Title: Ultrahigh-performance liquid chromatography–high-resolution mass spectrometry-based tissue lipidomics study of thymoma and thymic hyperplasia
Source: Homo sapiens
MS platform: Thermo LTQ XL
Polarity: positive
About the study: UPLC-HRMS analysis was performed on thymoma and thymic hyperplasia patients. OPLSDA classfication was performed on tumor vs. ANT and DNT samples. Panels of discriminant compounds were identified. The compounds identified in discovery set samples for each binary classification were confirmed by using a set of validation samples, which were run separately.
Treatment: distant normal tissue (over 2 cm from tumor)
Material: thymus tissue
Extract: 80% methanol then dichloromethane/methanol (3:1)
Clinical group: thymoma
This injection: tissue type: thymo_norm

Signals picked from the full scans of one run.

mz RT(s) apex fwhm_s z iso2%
905.772 1038 1.1e4 7 - -
908.850 1038 7.0e3 6 - -
226.211 1038 3.2e3 7 - -
326.269 1038 3.1e3 8 - -
958.879 1039 3.0e4 10 1 26
883.772 1039 2.3e4 10 1 22
152.070 1039 8.4e3 34 - -
900.748 1039 7.2e3 9 - -
860.806 1039 7.0e3 10 - -
874.763 1039 5.9e3 10 - -
194.118 1039 3.4e3 14 - -
384.409 1039 2.9e3 9 - -
956.863 1040 2.9e4 11 - -
199.972 1040 1.3e4 26 - -
115.123 1040 1.1e4 23 - -
339.331 1040 4.4e3 8 - -
103.094 1040 4.1e3 16 - -
180.159 1040 2.9e3 11 - -
951.776 1041 8.4e3 11 1 -
429.436 1041 7.7e3 13 - -
966.233 1041 6.2e3 20 - -
799.890 1041 5.5e3 11 - -
618.391 1041 4.9e3 20 - -
857.757 1041 4.7e3 14 - -
858.761 1041 4.4e3 10 - -
315.506 1041 4.3e3 10 - -
241.561 1041 3.8e3 20 - -
899.747 1042 1.4e4 10 - -
250.972 1042 7.6e3 41 - -
615.742 1042 5.1e3 6 3 -
125.071 1042 4.3e3 38 - -
630.417 1042 4.2e3 6 - -
811.765 1042 2.9e3 8 - -
344.228 1042 2.7e3 22 - -
384.325 1043 1.2e4 18 - -
199.978 1043 6.5e3 10 - -
158.081 1043 3.4e3 22 - -
862.824 1044 4.1e3 12 - -
283.283 1044 3.8e3 9 - -
134.986 1044 3.5e3 15 - -
524.622 1044 3.4e3 27 - -
385.372 1044 3.1e3 10 - -
189.087 1044 2.8e3 9 - -
894.851 1045 5.0e3 6 - -
872.781 1045 4.7e3 6 - -
224.956 1045 3.7e3 37 - -
892.832 1046 2.4e4 13 - -
338.332 1046 1.1e4 5 - -
338.324 1046 7.5e3 23 - -
945.868 1046 3.7e3 9 - -
156.138 1046 3.0e3 6 - -
113.071 1046 3.0e3 24 - -
286.238 1046 2.9e3 11 - -
384.336 1047 2.6e4 32 - -
429.374 1047 7.1e3 7 - -
359.011 1047 3.8e3 20 - -
866.817 1048 1.6e4 18 1 -
838.795 1048 5.8e3 11 - -
836.805 1048 3.6e3 14 - -
147.055 1048 3.3e3 7 - -
142.086 1048 2.8e3 13 - -
893.835 1049 1.3e4 13 1 -
384.296 1049 4.8e3 12 - -
161.107 1049 3.5e3 27 - -
119.106 1050 2.8e3 6 - -
272.938 1050 2.8e3 9 - -
384.386 1051 5.2e3 19 - -
384.378 1052 8.2e3 31 - -
362.151 1052 3.9e3 7 - -
684.612 1052 2.7e3 23 - -
987.913 1053 4.7e3 7 - -
953.792 1053 4.5e3 9 - -
429.341 1053 3.4e3 37 - -
191.086 1053 3.0e3 15 - -
937.819 1054 7.3e3 6 1 -
885.788 1054 4.9e3 7 - -
267.983 1054 3.6e3 12 - -
302.306 1054 2.9e3 15 - -
984.894 1055 6.7e3 9 1 -
912.808 1055 4.9e3 9 - -
435.327 1055 4.0e3 22 - -
630.752 1055 3.3e3 36 - -
852.813 1056 6.0e3 9 - -
387.356 1056 5.5e3 23 - -
144.102 1056 4.2e3 8 - -
385.359 1057 8.0e3 17 - -
201.112 1057 3.3e3 17 - -
385.343 1058 1.1e4 23 - -
199.968 1058 4.1e3 13 - -
174.113 1058 3.1e3 7 - -
384.310 1058 5.8e3 30 - -
882.771 1058 3.3e3 6 - -
281.118 1058 3.2e3 18 - -
315.506 1058 2.8e3 18 - -
103.094 1059 3.4e3 16 - -
172.097 1059 2.9e3 8 - -
384.401 1060 4.1e3 6 - -
947.895 1060 4.0e3 7 - -
114.054 1060 3.2e3 12 - -
894.847 1061 1.1e4 15 1 25
